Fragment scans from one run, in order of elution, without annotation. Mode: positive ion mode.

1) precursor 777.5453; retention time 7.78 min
MZ	Abundance %
102.070	46
123.119	42
133.087	100
144.076	34
144.105	35
157.886	35
173.101	36
181.136	33
188.104	35
189.128	35
199.132	43
221.135	35
230.126	36
238.166	49
247.083	34
305.109	39
337.100	38
353.313	32
413.294	47
436.340	41
459.423	38
461.231	36
479.215	33
510.225	42
523.425	36
646.332	36
714.480	35
756.036	33
759.508	56
765.302	33
769.542	38
770.005	44
771.507	45
772.545	33
774.588	65
775.011	37

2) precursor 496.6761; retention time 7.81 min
MZ	Abundance %
83.088	46
95.051	39
98.048	58
102.068	46
107.091	55
133.085	44
137.060	52
148.036	49
152.063	42
163.155	47
171.013	40
175.145	61
177.111	75
189.164	86
191.183	100
197.064	46
205.143	53
219.129	44
241.815	46
249.190	44
250.798	56
257.225	46
276.155	39
277.813	53
289.163	41
322.740	51
371.224	51
372.197	53
388.288	37
455.332	46
458.341	45
471.297	46
491.323	41
494.555	44

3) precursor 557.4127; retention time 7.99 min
MZ	Abundance %
87.043	33
89.060	31
111.078	32
112.117	39
117.091	43
133.086	48
141.168	32
157.100	29
177.111	100
221.137	31
225.266	32
231.038	29
233.155	29
261.144	28
265.165	30
342.284	39
363.797	32
364.274	28
384.287	34
385.886	34
395.215	31
428.745	37
437.387	29
439.197	30
439.752	28
479.802	29
529.341	39
539.393	31
540.393	35
546.343	31
547.329	28
549.407	50
549.894	30
551.374	58
551.881	29
557.411	38

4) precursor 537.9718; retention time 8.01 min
MZ	Abundance %
89.078	47
117.109	44
140.089	73
151.125	41
175.126	56
177.140	47
199.161	53
199.183	52
221.194	55
232.170	46
282.730	42
287.261	41
307.310	44
309.788	46
314.336	41
322.792	46
331.262	52
342.328	50
357.395	45
366.827	43
367.335	42
406.314	42
406.374	42
417.828	49
513.391	50
515.413	40
520.490	49
526.982	50
527.471	42
527.992	51
529.451	90
529.491	51
535.446	100
535.552	40
536.001	46
536.454	40

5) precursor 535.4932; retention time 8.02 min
MZ	Abundance %
97.119	48
102.088	74
115.091	60
133.112	100
149.063	89
161.072	70
163.145	53
167.118	52
197.109	50
201.132	46
221.114	48
221.187	52
223.191	53
230.190	57
232.167	59
265.218	60
265.290	48
265.708	46
272.164	49
273.724	57
339.157	56
386.363	52
397.295	73
406.322	49
415.328	45
421.371	48
431.338	49
485.419	47
507.366	45
507.428	51
521.511	50
525.409	47
526.981	97
527.476	58
529.445	53
529.972	70

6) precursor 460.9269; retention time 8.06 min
MZ	Abundance %
89.074	83
97.117	51
102.084	33
106.094	26
111.137	28
124.101	55
127.171	27
133.109	100
141.081	28
144.101	32
146.115	36
152.104	31
155.123	31
164.132	38
177.145	52
197.145	31
199.159	56
221.175	47
225.072	34
243.196	35
273.727	41
275.229	34
287.231	30
296.234	27
318.246	31
340.268	87
340.776	32
341.266	38
344.321	26
349.274	27
351.260	33
369.378	26
391.043	30
408.878	27
458.390	26
458.866	57

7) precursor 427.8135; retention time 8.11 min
MZ	Abundance %
95.088	31
109.103	35
111.117	32
115.103	29
125.132	41
133.090	55
164.104	34
166.091	38
210.128	44
232.139	29
252.080	38
254.149	32
256.209	35
265.258	50
276.152	39
295.215	34
296.179	91
296.685	30
298.187	32
300.168	30
307.173	100
322.247	32
334.121	39
341.997	30
352.357	32
382.209	33
387.282	33
387.793	52
388.280	39
388.789	45
395.217	35
409.354	31
419.292	36
419.794	33
425.372	65
426.303	43

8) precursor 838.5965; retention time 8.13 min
MZ	Abundance %
117.095	60
121.065	66
158.970	88
160.087	62
177.124	100
183.105	88
192.145	62
271.255	63
275.166	78
281.140	63
290.100	71
335.208	69
339.154	60
363.183	81
366.136	81
372.229	73
408.254	59
420.972	74
422.760	62
437.262	59
451.388	64
467.331	59
478.371	59
617.446	60
649.430	70
654.760	64
659.382	64
680.431	63
744.575	64
773.535	62
790.552	79
794.990	69
817.518	63
835.545	73
836.508	77
836.577	67

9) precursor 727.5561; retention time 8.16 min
MZ	Abundance %
89.058	52
109.100	26
133.086	36
177.113	21
203.178	21
218.110	21
220.211	24
221.147	22
227.024	21
243.214	23
263.048	27
263.274	22
279.130	22
314.312	22
327.198	24
349.256	27
353.123	22
357.329	30
358.820	21
401.223	23
401.356	24
407.351	22
433.260	22
451.265	21
468.358	26
506.361	22
525.383	22
657.397	39
657.438	22
670.763	28
680.135	24
683.414	22
723.468	25
723.547	23
724.403	21
727.556	100

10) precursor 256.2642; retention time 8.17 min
MZ	Abundance %
97.103	2
167.094	5
191.888	2
201.857	3
210.883	3
216.940	4
233.911	3
238.252	3
239.142	3
239.148	3
239.159	5
247.249	1
256.265	100

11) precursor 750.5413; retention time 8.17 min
MZ	Abundance %
101.061	12
117.095	14
121.100	12
137.060	14
151.153	14
185.144	15
190.122	13
193.116	13
211.112	11
218.080	11
241.212	20
250.230	11
269.157	12
269.722	13
280.161	16
285.130	12
293.223	14
301.105	19
315.234	12
355.330	12
356.785	15
363.254	12
365.193	13
379.303	15
399.337	13
421.359	13
453.773	12
475.252	11
481.236	12
529.126	11
630.370	11
698.795	12
747.512	15
747.569	13
748.622	11
750.539	100

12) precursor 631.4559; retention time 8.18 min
MZ	Abundance %
97.101	51
99.115	39
111.113	41
141.128	43
144.076	48
148.120	36
149.133	43
161.092	39
171.080	42
175.109	38
188.104	39
189.112	37
190.122	45
191.102	46
193.190	38
197.148	41
199.154	47
203.184	84
214.144	36
216.934	41
257.150	57
287.852	41
301.850	56
361.196	38
379.341	100
411.364	37
425.344	55
443.362	38
454.366	44
515.352	39
575.255	45
594.451	39
595.447	39
613.446	37
629.390	38
631.462	61

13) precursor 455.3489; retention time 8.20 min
MZ	Abundance %
81.073	30
95.085	47
127.081	32
131.090	38
135.112	31
137.132	64
147.132	37
151.150	44
152.171	31
155.101	32
161.130	30
165.160	29
179.143	31
187.150	36
195.149	36
199.145	37
205.198	30
215.141	31
216.147	30
219.208	29
231.137	58
243.180	31
245.193	59
245.246	33
259.169	30
269.229	57
311.284	30
317.207	33
372.289	41
395.327	100
396.347	34
397.338	34
413.374	38
437.338	59
439.364	38
453.387	29

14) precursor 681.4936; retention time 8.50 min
MZ	Abundance %
117.093	22
154.120	25
156.943	26
168.103	28
177.110	43
197.078	42
221.135	27
232.133	25
243.214	24
247.105	32
267.165	22
276.152	22
296.261	25
307.207	22
314.243	22
362.251	22
366.170	25
385.359	22
428.777	24
441.345	26
507.332	25
520.359	22
551.359	26
570.435	24
598.392	24
598.906	31
600.452	24
655.446	22
659.881	37
660.377	23
670.932	26
672.972	26
675.462	35
678.367	25
679.465	56
681.486	100

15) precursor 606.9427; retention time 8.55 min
MZ	Abundance %
89.056	24
113.130	36
133.084	21
139.032	21
154.122	28
162.042	25
177.114	25
221.144	54
255.081	23
262.128	33
265.161	22
280.314	25
285.181	34
313.293	21
313.694	22
329.172	23
341.349	24
342.200	27
348.164	26
349.156	22
377.807	26
428.350	21
471.220	21
477.376	27
481.328	26
493.666	24
572.437	21
576.390	100
576.876	21
595.901	54
603.927	22
604.396	51
604.868	42
604.906	22
605.251	23
605.388	47

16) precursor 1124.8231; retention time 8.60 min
MZ	Abundance %
89.057	56
117.092	55
125.132	52
133.089	100
134.097	43
177.110	70
178.141	47
221.145	48
253.293	43
256.228	42
265.170	45
283.173	63
301.174	50
313.183	54
385.324	53
419.733	51
437.299	47
551.377	55
557.336	54
566.052	47
579.440	43
599.405	43
631.474	43
703.380	50
712.419	44
747.788	44
795.169	43
955.674	59
1000.730	45
1074.501	57
1087.599	44
1092.680	43
1107.138	43
1107.806	52
1109.799	53
1124.823	51

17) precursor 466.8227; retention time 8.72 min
MZ	Abundance %
109.103	24
133.082	51
139.100	30
153.127	22
157.092	36
188.102	70
195.099	22
213.150	50
225.004	26
232.133	36
239.241	21
244.009	24
261.107	23
262.030	32
267.168	33
272.810	27
284.823	38
296.915	26
297.100	30
321.317	24
323.126	21
325.277	24
329.182	35
329.688	32
352.805	23
353.239	26
419.350	21
456.334	21
463.852	25
464.846	26
466.824	100

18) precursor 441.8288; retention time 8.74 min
MZ	Abundance %
89.059	92
99.118	42
102.054	59
112.044	77
117.037	76
137.053	64
167.179	45
178.123	59
178.141	35
208.173	59
210.114	65
214.991	43
215.184	66
221.129	67
232.760	100
249.134	67
275.073	39
287.994	71
296.182	58
307.184	80
308.180	73
319.246	55
400.204	45
400.805	47
419.227	78
431.342	45
431.830	70
433.310	80
433.808	64
437.146	57
439.685	53

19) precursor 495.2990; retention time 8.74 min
MZ	Abundance %
89.063	7
99.042	9
111.078	5
116.071	9
141.166	9
149.056	7
171.015	6
171.086	10
176.092	7
183.032	8
188.776	5
239.147	6
241.209	7
306.135	6
306.894	6
367.789	5
371.293	8
382.757	7
389.292	8
408.427	5
413.100	5
420.263	6
423.488	5
437.246	5
447.136	6
452.355	8
455.880	6
476.330	6
479.319	6
479.385	6
480.094	11
488.744	5
493.268	9
493.357	8
493.547	8
495.299	100

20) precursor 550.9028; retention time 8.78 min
MZ	Abundance %
89.061	30
115.110	84
117.091	57
118.095	28
143.071	32
173.157	54
174.157	45
214.155	100
233.182	32
241.147	35
241.203	26
251.193	29
269.725	32
272.190	34
273.165	25
298.753	28
300.250	28
301.212	32
301.712	31
315.827	31
453.836	38
487.369	26
487.496	27
505.332	27
514.025	30
528.992	28
541.243	27
542.388	28
548.410	39
548.461	29

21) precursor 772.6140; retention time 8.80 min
MZ	Abundance %
117.093	43
133.088	45
173.155	43
177.113	44
181.090	43
247.123	42
249.106	55
251.200	50
253.214	39
263.199	50
285.207	50
305.061	43
331.039	48
341.361	41
349.058	46
353.320	43
363.182	43
373.149	42
385.180	52
389.232	54
440.356	53
459.277	41
468.173	47
481.349	47
517.296	47
520.749	46
579.436	47
591.982	46
608.428	44
631.463	43
633.498	45
704.497	40
716.450	46
756.596	79
769.527	61
772.615	100

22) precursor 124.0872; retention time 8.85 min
MZ	Abundance %
107.058	17
124.087	100

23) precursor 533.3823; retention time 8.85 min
MZ	Abundance %
125.132	9
133.089	10
177.113	8
181.085	12
184.890	7
185.954	9
203.986	12
206.890	8
222.150	8
261.142	7
262.255	9
264.232	8
265.180	10
275.115	9
355.341	11
366.874	10
381.342	11
391.337	7
392.750	8
393.243	10
396.735	12
412.736	8
413.370	7
414.758	8
429.378	7
465.376	7
466.857	8
482.710	10
485.419	9
487.285	15
518.999	10
523.675	8
525.154	8
531.320	7
531.358	8
533.379	100

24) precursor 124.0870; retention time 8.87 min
MZ	Abundance %
123.095	49
123.965	11
124.011	11
124.088	100

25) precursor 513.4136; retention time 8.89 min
MZ	Abundance %
91.053	4
99.042	4
143.074	3
177.089	4
188.940	4
193.124	3
194.117	2
205.164	3
229.132	2
233.012	2
233.039	4
273.181	3
285.782	2
326.005	4
352.790	3
359.347	3
362.210	3
373.199	2
374.914	2
396.392	2
402.734	2
407.479	3
409.331	2
419.953	2
421.368	3
428.749	3
454.188	3
465.733	3
494.446	4
496.576	4
497.383	3
498.421	3
510.058	3
510.404	3
511.056	3
513.415	100

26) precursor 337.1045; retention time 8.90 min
MZ	Abundance %
114.092	32
123.059	3
133.091	19
137.981	24
188.094	20
296.305	22
298.307	17
309.927	27
319.282	12
321.192	26
335.244	17
337.105	100

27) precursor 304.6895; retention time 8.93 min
MZ	Abundance %
98.961	37
98.975	39
99.115	29
107.069	29
113.059	64
116.971	55
119.089	25
139.987	100
159.005	19
173.093	30
178.098	23
199.171	29
200.917	18
202.193	18
205.996	24
207.033	26
215.887	20
217.101	29
217.887	30
222.136	37
228.152	36
232.063	31
243.065	21
245.059	23
257.161	26
261.898	25
263.900	31
264.895	20
279.931	29
285.187	31
291.846	28
292.924	27
293.080	29
293.183	80
294.170	34
303.116	24

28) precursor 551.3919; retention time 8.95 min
MZ	Abundance %
99.080	21
113.134	23
116.981	19
153.085	19
165.093	26
168.940	20
171.057	24
239.124	40
240.238	20
268.258	17
278.811	16
280.268	30
281.256	18
316.849	20
369.304	19
373.787	17
375.992	18
378.293	21
415.285	21
443.327	18
449.110	20
456.542	29
481.384	16
486.264	19
499.287	20
505.511	23
509.317	17
510.323	25
517.344	17
527.988	21
529.986	20
537.988	18
548.646	20
548.841	24
549.409	82
551.391	100

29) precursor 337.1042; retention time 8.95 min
MZ	Abundance %
114.098	23
151.101	27
169.050	30
189.038	9
204.993	34
226.948	21
242.065	26
267.266	22
269.095	25
270.879	4
294.699	35
295.703	21
320.295	26
321.313	33
335.182	14
337.101	100

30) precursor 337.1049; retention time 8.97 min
MZ	Abundance %
129.092	18
149.136	17
155.145	17
168.036	20
218.879	11
226.952	14
299.310	15
321.320	21
337.107	100

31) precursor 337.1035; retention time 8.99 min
MZ	Abundance %
95.084	17
114.092	25
133.980	12
143.050	19
151.094	12
154.060	13
168.044	13
184.169	14
294.262	17
300.808	16
301.315	8
320.259	15
321.198	18
327.194	28
337.101	100

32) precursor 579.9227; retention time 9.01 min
MZ	Abundance %
81.031	20
115.112	91
173.154	100
174.161	28
175.129	28
185.139	17
188.920	17
193.141	17
214.157	45
218.850	20
231.197	25
236.163	15
244.165	17
272.204	25
289.240	20
298.745	19
301.220	29
302.218	15
302.715	15
322.290	16
353.208	21
365.292	16
438.876	18
441.314	18
461.705	15
485.839	18
487.317	16
542.502	22
560.494	18
568.690	17
571.402	25
571.425	22
577.404	58
577.485	17
579.923	87

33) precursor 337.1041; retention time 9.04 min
MZ	Abundance %
107.073	49
111.113	45
128.116	62
135.004	32
193.127	38
214.132	47
221.150	47
239.893	43
273.190	40
295.168	48
297.689	42
300.802	17
304.866	28
313.905	18
335.292	8
337.107	100

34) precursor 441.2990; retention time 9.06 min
MZ	Abundance %
90.974	6
105.067	5
107.083	8
107.966	9
125.034	7
138.096	11
158.967	12
170.120	7
171.002	10
184.890	7
206.887	6
213.069	12
216.925	7
260.860	8
281.193	10
306.893	9
313.215	6
315.151	8
347.790	7
353.179	10
357.188	9
387.119	9
389.696	9
391.818	7
399.246	7
406.020	6
420.784	5
421.388	7
423.341	8
425.389	12
427.363	5
438.519	4
439.227	9
439.352	3
439.722	9
441.302	100

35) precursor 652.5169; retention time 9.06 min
MZ	Abundance %
95.086	49
109.098	43
133.109	50
142.935	47
148.089	41
189.114	62
211.144	44
219.057	61
225.165	40
239.198	49
245.227	48
264.271	75
313.194	48
318.220	51
325.944	43
328.779	44
337.107	61
344.203	47
372.888	42
381.696	57
384.372	43
393.351	100
394.353	58
395.370	44
411.364	97
412.362	51
429.372	74
430.378	43
599.453	87
600.477	70
615.422	43
618.472	99
632.631	55
649.505	50
650.467	41
650.524	44

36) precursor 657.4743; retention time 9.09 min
MZ	Abundance %
90.979	38
99.114	42
103.075	36
119.082	39
133.087	40
153.127	38
168.077	39
183.046	44
199.031	37
205.124	55
239.237	39
302.213	49
324.231	45
325.277	64
327.191	46
336.804	39
344.321	36
347.141	47
365.220	37
367.305	42
401.237	67
415.897	42
458.337	45
529.405	37
530.856	44
541.762	38
573.555	40
605.451	41
619.453	39
621.463	39
641.475	65
654.953	41
655.447	37
655.492	44
655.910	49
657.465	100

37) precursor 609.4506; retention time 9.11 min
MZ	Abundance %
115.112	83
117.093	81
118.091	28
171.140	30
173.152	84
184.890	29
185.128	31
197.229	27
214.154	48
233.184	24
243.177	26
269.712	33
272.199	25
272.696	59
273.197	25
292.230	24
357.203	29
359.261	32
369.361	29
389.280	30
423.361	100
441.306	25
442.303	26
454.413	25
495.265	30
521.354	23
563.369	41
569.363	28
573.664	25
586.039	25
592.491	24
600.448	28
606.964	39
607.037	30
607.537	34
609.448	43

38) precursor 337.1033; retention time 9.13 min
MZ	Abundance %
80.935	3
190.900	23
209.009	23
258.860	12
288.909	5
290.890	30
294.310	20
319.246	24
321.787	3
335.183	23
337.101	100

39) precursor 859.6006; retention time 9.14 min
MZ	Abundance %
115.077	24
133.100	17
145.102	17
171.143	23
173.151	23
175.134	20
187.143	24
196.120	26
198.115	27
292.196	20
298.740	21
309.214	22
333.159	18
337.264	22
349.245	20
431.012	29
440.749	24
441.298	100
442.304	30
443.309	49
447.292	19
454.248	21
458.924	21
460.369	25
533.204	26
554.852	23
591.393	18
591.499	18
607.390	18
690.470	19
730.048	22
853.580	18
855.783	32
856.801	18
857.581	39
859.613	47

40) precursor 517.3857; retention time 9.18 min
MZ	Abundance %
81.033	26
89.061	17
121.100	23
135.119	16
137.878	13
171.135	9
175.111	20
177.918	17
183.948	14
195.135	13
213.138	19
231.050	19
233.024	10
233.115	48
242.867	19
244.848	16
259.129	17
282.251	21
309.679	26
315.308	15
318.870	22
337.176	11
346.989	10
348.892	19
352.133	18
355.229	17
368.895	32
451.451	17
483.782	26
501.408	21
508.340	20
515.296	15
515.352	34
515.397	17
517.379	100

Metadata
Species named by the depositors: Homo sapiens
Instrument: maXis
Study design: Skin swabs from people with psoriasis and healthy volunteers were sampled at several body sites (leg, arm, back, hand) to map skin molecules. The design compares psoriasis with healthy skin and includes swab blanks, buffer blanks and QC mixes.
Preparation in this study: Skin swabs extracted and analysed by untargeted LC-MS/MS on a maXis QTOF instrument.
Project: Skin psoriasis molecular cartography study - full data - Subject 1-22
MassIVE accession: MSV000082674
